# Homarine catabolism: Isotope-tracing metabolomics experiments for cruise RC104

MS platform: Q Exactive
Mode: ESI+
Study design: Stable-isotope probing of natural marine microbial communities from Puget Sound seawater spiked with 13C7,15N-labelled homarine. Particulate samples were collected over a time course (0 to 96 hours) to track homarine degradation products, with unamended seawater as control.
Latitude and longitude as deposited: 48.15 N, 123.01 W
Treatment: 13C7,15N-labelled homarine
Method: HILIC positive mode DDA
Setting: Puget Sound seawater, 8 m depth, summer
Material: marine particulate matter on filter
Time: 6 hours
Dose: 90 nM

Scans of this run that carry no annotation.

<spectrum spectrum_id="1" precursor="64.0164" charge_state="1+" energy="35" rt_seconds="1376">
<moz>52.913 52.975 54.975 57.107 61.634</moz>
<abundance>98.3 81.0 89.2 97.2 100.0</abundance>
</spectrum>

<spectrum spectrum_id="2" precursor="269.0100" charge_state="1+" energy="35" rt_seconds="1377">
<moz>61.925 111.006 128.954 134.999 144.919 153.010 158.015 176.025 181.122 198.962 199.041 202.922 239.088</moz>
<abundance>8.2 7.8 100.0 18.3 8.3 20.8 28.9 51.9 9.5 21.7 16.8 12.6 9.8</abundance>
</spectrum>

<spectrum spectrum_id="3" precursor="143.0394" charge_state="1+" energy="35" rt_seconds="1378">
<moz>70.022 72.081 72.928 95.050 97.008 100.112 105.045 120.024 136.046 137.998 138.034 143.039</moz>
<abundance>2.3 2.4 2.0 3.5 19.8 5.1 2.3 100.0 2.4 2.4 13.2 5.3</abundance>
</spectrum>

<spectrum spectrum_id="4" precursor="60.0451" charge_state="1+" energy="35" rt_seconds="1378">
<moz>60.045 60.082</moz>
<abundance>100.0 0.7</abundance>
</spectrum>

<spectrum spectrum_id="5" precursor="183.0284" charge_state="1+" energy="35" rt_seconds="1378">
<moz>118.986 134.999 135.992 136.000 136.996 153.009 154.010 155.007 156.987 160.012 160.063 177.934 178.023 183.028</moz>
<abundance>3.5 2.4 3.6 3.3 68.2 2.1 3.7 100.0 4.3 29.4 2.1 2.8 47.4 2.7</abundance>
</spectrum>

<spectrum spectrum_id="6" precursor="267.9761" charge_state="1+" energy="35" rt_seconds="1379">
<moz>57.026 64.091 92.889 137.070 174.992 204.936 261.062</moz>
<abundance>86.6 100.0 89.6 87.0 88.7 78.2 85.7</abundance>
</spectrum>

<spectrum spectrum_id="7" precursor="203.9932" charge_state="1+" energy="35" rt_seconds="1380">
<moz>136.950 136.988 154.998 160.003 162.929 173.009 178.014 180.909 180.977 196.025 198.988</moz>
<abundance>6.3 6.0 100.0 3.5 3.6 33.1 63.9 3.1 2.9 5.2 4.3</abundance>
</spectrum>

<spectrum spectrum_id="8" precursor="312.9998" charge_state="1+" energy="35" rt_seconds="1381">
<moz>91.055 110.882 116.977 117.036 120.834 158.015 176.025 181.031 193.135 222.988 271.930 286.907 286.923 289.940 302.274 304.917</moz>
<abundance>54.5 12.4 13.5 12.5 13.1 21.1 38.1 14.8 14.0 14.3 16.8 100.0 18.5 38.5 12.4 84.1</abundance>
</spectrum>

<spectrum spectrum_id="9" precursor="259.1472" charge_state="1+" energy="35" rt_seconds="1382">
<moz>65.990 69.971 69.985 70.919 73.032 79.919 105.945 149.834 164.927 177.192 191.904 191.957 194.978 209.968 212.976 212.989 215.787 230.932 230.944 230.964 230.998 235.972 235.992 236.005 248.944 250.948 253.970 254.957</moz>
<abundance>8.9 9.9 9.6 10.1 8.9 9.8 9.2 10.1 10.1 11.1 10.6 18.6 13.5 16.2 42.5 100.0 10.2 20.2 16.6 31.8 20.0 25.9 38.6 59.1 16.9 15.0 24.0 20.7</abundance>
</spectrum>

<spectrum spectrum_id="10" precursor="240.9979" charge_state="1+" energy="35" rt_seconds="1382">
<moz>58.089 58.940 70.020 77.039 77.988 81.880 106.953 111.050 125.107 126.091 132.966 150.976 168.987 170.925 171.113 172.959 173.960 173.992 188.936 192.003 194.987 209.968 212.935 212.988 212.998 214.938 216.026 217.970 218.003 219.086 230.999 232.946 235.971 236.002 236.014</moz>
<abundance>2.7 2.5 2.9 2.7 2.9 2.6 2.7 2.5 11.5 4.8 13.6 30.9 9.6 4.2 22.5 3.0 5.4 13.7 8.6 5.4 68.8 3.3 5.3 100.0 54.9 17.1 3.2 34.9 29.8 12.7 21.8 14.7 22.3 25.4 17.7</abundance>
</spectrum>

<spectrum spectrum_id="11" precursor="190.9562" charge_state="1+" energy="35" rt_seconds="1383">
<moz>70.010 75.907 78.886 112.087 117.074 127.126 190.956</moz>
<abundance>4.2 4.2 4.1 4.3 7.1 4.2 100.0</abundance>
</spectrum>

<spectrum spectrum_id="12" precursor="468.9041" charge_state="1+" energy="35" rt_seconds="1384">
<moz>55.024 57.059 61.945 148.185 180.849 226.993 264.924 282.935</moz>
<abundance>62.5 59.1 57.5 75.4 88.6 91.1 100.0 87.7</abundance>
</spectrum>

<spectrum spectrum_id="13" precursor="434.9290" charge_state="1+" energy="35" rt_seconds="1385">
<moz>57.042 63.930 110.147 128.953 218.769 219.044 230.987 263.057 301.998 313.876 369.205 404.285 408.890</moz>
<abundance>18.8 22.4 24.0 25.9 100.0 23.6 24.2 22.0 24.7 22.7 26.0 21.6 22.9</abundance>
</spectrum>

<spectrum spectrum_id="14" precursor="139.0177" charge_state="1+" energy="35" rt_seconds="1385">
<moz>56.966 64.088 90.922 97.992 98.097 116.002 129.897 134.013 135.054</moz>
<abundance>100.0 8.5 8.2 21.2 15.1 34.4 9.4 33.2 8.3</abundance>
</spectrum>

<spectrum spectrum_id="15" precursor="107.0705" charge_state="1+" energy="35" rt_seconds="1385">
<moz>57.315 61.675 61.695 63.578 64.164 69.808 79.266 79.269 95.202 102.978</moz>
<abundance>79.9 74.2 74.1 96.0 100.0 94.4 80.5 86.7 94.7 80.7</abundance>
</spectrum>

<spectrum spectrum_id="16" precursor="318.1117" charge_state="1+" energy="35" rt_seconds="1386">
<moz>60.018 61.912 66.930 201.007 205.973 215.914 219.017 224.944 230.033 233.103 248.044 254.033 268.048 268.946 270.064 272.043 272.081 288.075 289.237 290.090 292.923 294.937 295.096 313.106 318.112</moz>
<abundance>3.2 3.1 3.1 3.9 3.1 30.8 7.1 5.3 9.8 3.3 45.3 23.4 7.9 15.3 15.2 16.7 12.8 16.7 3.4 63.3 11.4 27.7 67.5 100.0 10.8</abundance>
</spectrum>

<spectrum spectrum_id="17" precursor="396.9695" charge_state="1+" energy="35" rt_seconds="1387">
<moz>53.032 73.042 192.989 226.989 280.902 326.886 370.875 370.900</moz>
<abundance>31.0 34.6 48.9 35.6 76.6 81.2 50.0 100.0</abundance>
</spectrum>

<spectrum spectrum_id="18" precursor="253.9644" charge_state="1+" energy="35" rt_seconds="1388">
<moz>59.075 61.960 69.991 212.938 225.790 227.867 230.949 242.791 248.946 253.965</moz>
<abundance>2.6 2.2 2.2 85.7 3.0 2.2 100.0 2.6 13.9 10.0</abundance>
</spectrum>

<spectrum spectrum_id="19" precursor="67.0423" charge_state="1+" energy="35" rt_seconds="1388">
<moz>64.099 64.112 67.042</moz>
<abundance>71.4 75.5 100.0</abundance>
</spectrum>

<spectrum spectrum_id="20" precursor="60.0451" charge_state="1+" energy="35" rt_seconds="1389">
<moz>60.045 60.082</moz>
<abundance>100.0 1.0</abundance>
</spectrum>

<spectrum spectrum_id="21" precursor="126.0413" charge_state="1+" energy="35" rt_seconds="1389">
<moz>84.056 84.960 85.051 101.025 102.022 103.026 119.036 120.033 121.015 121.036</moz>
<abundance>25.7 37.2 72.1 60.3 100.0 84.5 68.8 73.9 80.0 82.3</abundance>
</spectrum>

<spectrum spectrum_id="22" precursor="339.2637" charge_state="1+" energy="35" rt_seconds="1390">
<moz>57.065 67.021 93.125 234.185 264.120 266.958 268.906 268.946 276.196 282.935 286.907 289.941 294.911 304.917 312.886 312.910 312.940 313.910 326.753 330.896</moz>
<abundance>8.1 8.1 7.2 10.3 8.7 26.9 9.4 18.2 25.7 19.6 32.7 16.1 19.6 44.3 21.8 100.0 11.0 8.0 7.8 19.0</abundance>
</spectrum>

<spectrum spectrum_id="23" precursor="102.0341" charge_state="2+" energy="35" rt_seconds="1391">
<moz>56.966 58.066 59.061 60.958 60.987 67.511 74.061 74.097 78.998 79.019 88.024 97.008 120.024</moz>
<abundance>9.0 3.7 2.8 34.3 2.5 2.3 10.1 12.3 7.4 6.8 7.2 100.0 22.1</abundance>
</spectrum>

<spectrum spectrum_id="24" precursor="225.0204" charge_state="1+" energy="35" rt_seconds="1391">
<moz>54.982 56.899 83.118 96.081 110.935 134.999 139.123 149.860 153.009 157.982 158.015 175.992 176.025 178.947 179.006 181.031 197.143 198.933 198.962 198.971 199.041 201.963 208.181 209.054 219.973</moz>
<abundance>2.4 2.6 2.8 19.9 2.9 55.9 3.7 3.5 66.7 6.2 75.3 7.8 100.0 5.4 4.1 8.9 2.9 4.8 13.0 8.8 12.4 9.6 14.2 3.3 6.8</abundance>
</spectrum>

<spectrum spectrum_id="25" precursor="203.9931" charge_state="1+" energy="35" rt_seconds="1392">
<moz>136.950 136.988 154.998 160.003 162.929 173.009 178.014 180.909 180.940 180.977 180.993 196.024 198.920 198.988</moz>
<abundance>5.5 5.6 100.0 3.9 5.1 26.6 62.3 2.7 2.9 3.7 2.2 4.2 2.7 4.7</abundance>
</spectrum>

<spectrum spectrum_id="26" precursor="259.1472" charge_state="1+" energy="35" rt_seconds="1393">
<moz>66.086 84.926 97.984 181.835 194.978 207.243 209.968 212.976 212.989 230.933 230.964 230.999 235.971 235.992 236.005 246.760 248.944 250.948 253.949 253.969</moz>
<abundance>9.0 9.8 10.1 10.7 12.2 10.2 25.3 53.6 100.0 35.1 21.0 11.8 27.6 37.4 78.4 11.3 25.4 13.1 21.8 15.7</abundance>
</spectrum>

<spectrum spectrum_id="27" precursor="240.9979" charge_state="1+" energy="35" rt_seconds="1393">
<moz>60.056 80.095 81.066 95.086 96.049 97.936 100.105 125.107 132.966 150.976 168.987 170.925 171.113 173.959 173.992 188.936 192.003 193.990 194.987 209.968 212.936 212.988 212.998 214.936 216.044 216.969 217.970 218.003 230.999 232.947 235.971 236.004 236.014 236.027</moz>
<abundance>3.0 3.1 3.4 3.3 3.3 3.6 3.4 14.8 16.7 33.6 13.5 8.1 32.8 9.9 24.2 5.0 8.3 6.0 86.9 3.8 3.5 100.0 87.9 17.7 31.2 4.5 46.1 41.5 25.0 12.0 14.8 31.4 31.0 5.4</abundance>
</spectrum>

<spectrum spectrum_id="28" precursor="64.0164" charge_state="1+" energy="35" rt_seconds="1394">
<moz>54.970 59.371 59.655 61.627 61.721</moz>
<abundance>82.2 74.8 81.8 100.0 84.5</abundance>
</spectrum>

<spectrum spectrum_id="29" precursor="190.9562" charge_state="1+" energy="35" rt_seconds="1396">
<moz>98.090 100.861 103.058 169.825 190.956</moz>
<abundance>2.9 3.8 3.6 3.4 100.0</abundance>
</spectrum>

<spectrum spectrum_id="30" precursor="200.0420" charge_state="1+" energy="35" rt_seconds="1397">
<moz>74.097 113.108 117.981 126.085 132.966 134.012 136.000 150.976 152.974 154.010 158.970 158.978 159.016 168.987 173.959 174.985 176.951 176.980 177.026 184.130 194.987</moz>
<abundance>8.0 17.1 8.1 7.4 14.4 13.5 38.1 44.2 11.8 25.6 14.1 8.8 34.4 13.0 9.4 18.8 19.0 100.0 47.8 7.6 22.9</abundance>
</spectrum>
